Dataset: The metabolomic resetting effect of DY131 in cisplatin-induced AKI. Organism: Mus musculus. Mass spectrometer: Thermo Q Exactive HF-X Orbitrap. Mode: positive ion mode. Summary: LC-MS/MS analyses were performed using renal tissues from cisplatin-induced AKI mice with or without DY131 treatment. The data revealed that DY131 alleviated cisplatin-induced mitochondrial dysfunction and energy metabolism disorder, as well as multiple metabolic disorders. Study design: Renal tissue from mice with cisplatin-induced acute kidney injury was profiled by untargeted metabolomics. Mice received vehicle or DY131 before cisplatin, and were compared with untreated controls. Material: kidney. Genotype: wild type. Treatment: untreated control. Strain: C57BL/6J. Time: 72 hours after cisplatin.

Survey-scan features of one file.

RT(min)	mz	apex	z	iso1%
0.29	243.1	3.9e5	-	-
0.41	420.0	4.3e5	1	16
0.43	255.1	1.9e6	1	15
0.43	323.1	1.0e6	1	17
0.45	243.1	5.4e5	1	16
0.48	134.1	3.9e6	1	8
0.51	812.7	1.5e6	1	63
0.51	197.1	1.3e6	1	8
0.51	610.2	1.2e6	1	60
0.51	795.6	1.1e6	1	67
0.51	998.3	8.7e5	1	92
0.51	684.2	4.9e5	-	-
0.51	612.2	4.7e5	-	-
0.51	308.0	4.0e5	1	18
0.52	663.4	2.7e6	1	47
0.52	850.3	1.6e6	-	-
0.52	924.3	1.5e6	1	84
0.52	851.2	1.4e6	1	77
0.52	355.1	1.2e6	1	30
0.52	371.1	1.1e6	-	-
0.52	536.2	9.3e5	1	46
0.52	730.5	8.4e5	1	51
0.52	777.2	7.8e5	1	77
0.52	682.5	7.6e5	1	45
0.52	658.5	7.3e5	-	-
0.52	246.0	7.2e5	-	-
0.52	322.1	6.2e5	-	-
0.52	429.1	5.5e5	-	-
0.52	445.1	5.1e5	-	-
0.52	680.5	4.6e5	-	-
0.52	706.5	4.4e5	-	-
0.52	684.6	4.2e5	-	-
0.52	248.1	4.1e5	1	13
0.54	429.4	1.8e6	-	-
0.54	446.4	1.5e6	1	34
0.54	430.4	9.8e5	-	-
0.54	408.3	7.9e5	-	-
0.54	385.3	7.2e5	-	-
0.54	313.3	5.7e5	1	20
0.54	337.3	5.4e5	-	-
